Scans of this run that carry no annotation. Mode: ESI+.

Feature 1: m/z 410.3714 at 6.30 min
[133.086,23]
[149.059,11]
[176.066,7]
[199.207,9]
[221.141,10]
[239.149,40]
[240.156,7]
[243.236,11]
[244.231,7]
[287.255,7]
[349.292,9]
[371.163,8]
[393.320,100]
[394.325,28]

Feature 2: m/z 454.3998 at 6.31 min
[131.074,8]
[133.087,17]
[155.143,10]
[177.114,12]
[195.123,8]
[221.135,6]
[243.232,19]
[281.760,6]
[283.174,32]
[287.256,13]
[437.189,8]
[437.346,100]
[438.353,31]
[439.355,17]

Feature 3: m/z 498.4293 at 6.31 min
[105.069,10]
[133.084,21]
[177.115,12]
[179.129,10]
[221.137,16]
[287.255,12]
[288.259,14]
[327.202,19]
[329.218,11]
[348.297,10]
[388.338,10]
[476.190,10]
[481.375,100]
[482.376,17]

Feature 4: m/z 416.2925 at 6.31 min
[133.087,16]
[151.096,43]
[228.144,15]
[283.271,23]
[319.283,100]
[320.284,25]
[339.277,14]
[343.299,19]
[352.163,15]
[369.168,35]
[379.317,13]
[387.174,18]
[413.250,19]
[414.254,25]

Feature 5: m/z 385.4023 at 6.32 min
[95.082,6]
[105.032,7]
[107.070,5]
[109.102,6]
[120.095,6]
[297.276,9]
[324.327,100]
[325.333,31]
[326.327,6]
[345.202,6]
[383.213,9]
[383.279,19]
[383.332,7]

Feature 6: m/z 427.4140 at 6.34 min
[96.958,1]
[119.084,1]
[143.084,1]
[228.932,1]
[241.216,1]
[266.729,1]
[324.326,100]
[324.389,2]
[325.329,23]
[326.331,3]
[355.248,1]
[407.334,2]
[424.830,5]
[425.332,2]

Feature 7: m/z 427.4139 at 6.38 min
[117.070,2]
[177.111,2]
[191.059,2]
[202.169,1]
[217.204,2]
[310.307,3]
[324.326,100]
[325.329,33]
[326.333,3]
[374.312,1]
[391.323,1]
[420.828,2]
[424.820,4]
[425.327,2]

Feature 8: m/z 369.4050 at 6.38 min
[100.075,33]
[106.085,100]
[133.087,36]
[142.130,35]
[154.977,33]
[163.138,38]
[227.126,60]
[228.137,68]
[324.389,43]
[326.337,36]
[327.200,49]
[328.200,33]
[346.213,54]
[367.376,35]

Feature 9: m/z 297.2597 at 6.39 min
[121.104,11]
[135.114,13]
[141.128,20]
[153.126,16]
[161.132,9]
[169.158,37]
[183.138,100]
[184.140,13]
[233.230,8]
[251.237,72]
[252.240,19]
[257.248,23]
[261.223,10]
[279.231,35]

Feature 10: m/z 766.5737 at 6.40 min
[104.061,60]
[175.096,57]
[214.118,57]
[235.122,55]
[386.315,68]
[387.199,68]
[441.283,60]
[523.348,68]
[594.866,68]
[598.761,57]
[672.673,70]
[749.515,93]
[750.512,100]
[764.414,88]

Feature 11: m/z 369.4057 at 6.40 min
[95.081,20]
[103.057,22]
[115.085,71]
[120.086,35]
[121.065,32]
[133.097,22]
[165.092,29]
[209.116,37]
[227.127,100]
[242.108,22]
[257.105,22]
[296.266,21]
[324.331,31]
[346.210,26]

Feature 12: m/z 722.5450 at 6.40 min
[177.115,25]
[198.951,20]
[237.138,19]
[247.205,20]
[268.141,19]
[291.192,24]
[291.234,27]
[379.142,34]
[412.250,23]
[634.411,20]
[641.347,24]
[679.518,20]
[705.472,100]
[706.482,55]

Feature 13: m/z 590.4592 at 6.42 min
[103.055,19]
[133.087,19]
[135.076,25]
[177.117,32]
[219.121,27]
[221.137,25]
[265.156,20]
[291.235,33]
[335.254,22]
[389.260,21]
[529.376,22]
[572.379,20]
[573.397,100]
[574.403,31]

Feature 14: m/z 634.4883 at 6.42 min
[133.088,39]
[135.115,15]
[195.086,17]
[247.204,26]
[291.233,28]
[337.103,21]
[339.158,42]
[443.261,21]
[491.291,21]
[529.366,18]
[617.427,100]
[618.430,72]
[619.437,26]
[632.398,21]

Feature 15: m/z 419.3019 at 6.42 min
[105.035,62]
[111.080,69]
[163.078,100]
[166.164,56]
[173.129,64]
[179.140,54]
[194.853,77]
[199.108,62]
[237.227,59]
[276.215,56]
[339.156,67]
[385.296,87]
[389.165,54]
[416.154,67]

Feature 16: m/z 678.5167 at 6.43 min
[121.066,21]
[147.117,16]
[177.109,24]
[247.209,32]
[253.149,25]
[291.233,26]
[337.108,37]
[339.159,15]
[365.134,100]
[366.129,19]
[643.450,21]
[660.421,17]
[661.452,74]
[662.453,23]

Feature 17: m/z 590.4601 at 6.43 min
[119.087,18]
[121.063,38]
[177.114,34]
[221.137,18]
[247.205,28]
[291.233,45]
[335.259,34]
[359.207,19]
[360.212,26]
[447.255,38]
[529.364,18]
[573.398,100]
[574.401,56]
[575.403,32]

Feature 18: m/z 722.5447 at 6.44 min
[119.048,34]
[127.074,34]
[131.042,30]
[133.101,31]
[177.115,34]
[184.074,100]
[224.082,33]
[324.189,37]
[375.257,31]
[379.150,31]
[413.163,36]
[561.275,33]
[660.840,36]
[720.441,53]

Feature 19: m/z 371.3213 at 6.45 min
[106.048,7]
[115.036,5]
[121.063,7]
[139.074,7]
[165.090,8]
[227.128,100]
[228.131,16]
[324.321,6]
[330.918,7]
[331.226,7]
[343.328,6]
[369.168,6]
[369.305,7]
[369.383,48]

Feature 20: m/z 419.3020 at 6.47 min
[105.034,11]
[105.071,14]
[109.104,12]
[133.089,14]
[163.076,100]
[177.110,16]
[180.979,17]
[181.141,12]
[188.107,11]
[219.130,12]
[259.108,11]
[353.194,11]
[383.326,18]
[401.339,12]

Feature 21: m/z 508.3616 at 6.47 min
[105.073,3]
[133.080,3]
[195.122,3]
[259.113,4]
[407.339,6]
[408.337,13]
[409.341,5]
[425.370,8]
[426.364,4]
[427.235,3]
[429.318,100]
[430.324,28]
[431.323,5]
[506.311,4]

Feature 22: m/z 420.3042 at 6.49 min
[105.031,17]
[110.071,15]
[163.076,32]
[180.981,21]
[198.995,17]
[217.028,13]
[239.151,17]
[274.153,15]
[341.272,15]
[362.316,17]
[363.108,14]
[401.240,17]
[407.336,13]
[418.258,100]

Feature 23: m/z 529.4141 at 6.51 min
[133.085,32]
[191.122,20]
[243.156,34]
[246.137,23]
[257.258,23]
[412.306,24]
[451.367,23]
[509.403,28]
[512.358,22]
[520.867,100]
[521.371,57]
[526.420,21]
[527.330,25]
[527.434,56]

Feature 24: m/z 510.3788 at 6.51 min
[177.109,15]
[429.318,100]
[430.323,36]
[498.857,33]
[499.358,55]
[499.857,25]
[501.331,38]
[501.838,15]
[502.335,15]
[507.326,41]
[507.368,40]
[507.870,33]
[508.336,23]
[508.376,26]

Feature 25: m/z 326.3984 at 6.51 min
[103.085,32]
[143.106,30]
[167.144,30]
[171.012,32]
[181.077,33]
[265.252,30]
[267.267,42]
[280.164,33]
[284.274,30]
[285.151,33]
[285.281,100]
[286.280,30]
[303.165,30]
[304.296,64]

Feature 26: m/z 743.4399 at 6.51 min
[97.100,5]
[107.084,8]
[109.102,5]
[125.098,7]
[155.079,5]
[219.115,5]
[307.095,6]
[483.367,100]
[484.371,19]
[485.370,11]
[486.379,7]
[644.501,5]
[725.410,7]
[729.545,5]

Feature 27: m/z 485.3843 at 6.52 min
[133.086,17]
[177.112,11]
[221.136,7]
[257.251,8]
[407.334,9]
[476.843,100]
[477.342,34]
[477.843,15]
[478.341,7]
[479.322,38]
[479.822,14]
[482.404,8]
[483.363,8]
[483.849,16]

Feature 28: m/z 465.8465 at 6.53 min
[133.085,25]
[199.125,26]
[232.127,23]
[373.212,25]
[454.830,97]
[455.332,84]
[455.829,34]
[457.308,82]
[457.809,100]
[463.301,44]
[463.341,40]
[463.847,45]
[464.305,24]
[464.345,46]

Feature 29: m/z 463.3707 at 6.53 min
[124.080,9]
[133.086,25]
[177.114,8]
[254.143,11]
[333.187,10]
[362.220,11]
[370.732,16]
[373.214,12]
[454.829,100]
[455.332,59]
[455.830,14]
[457.307,45]
[457.809,15]
[461.842,21]

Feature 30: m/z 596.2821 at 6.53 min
[105.033,52]
[106.037,12]
[133.087,11]
[149.060,91]
[150.062,16]
[163.075,100]
[164.080,15]
[193.085,57]
[194.091,12]
[221.118,46]
[222.120,15]
[341.102,57]
[415.244,11]
[473.335,15]

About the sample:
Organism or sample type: Homo sapiens
Instrument: maXis
Study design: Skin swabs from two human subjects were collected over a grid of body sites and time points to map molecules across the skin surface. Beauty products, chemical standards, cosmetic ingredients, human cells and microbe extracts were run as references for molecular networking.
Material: skin swab
Project: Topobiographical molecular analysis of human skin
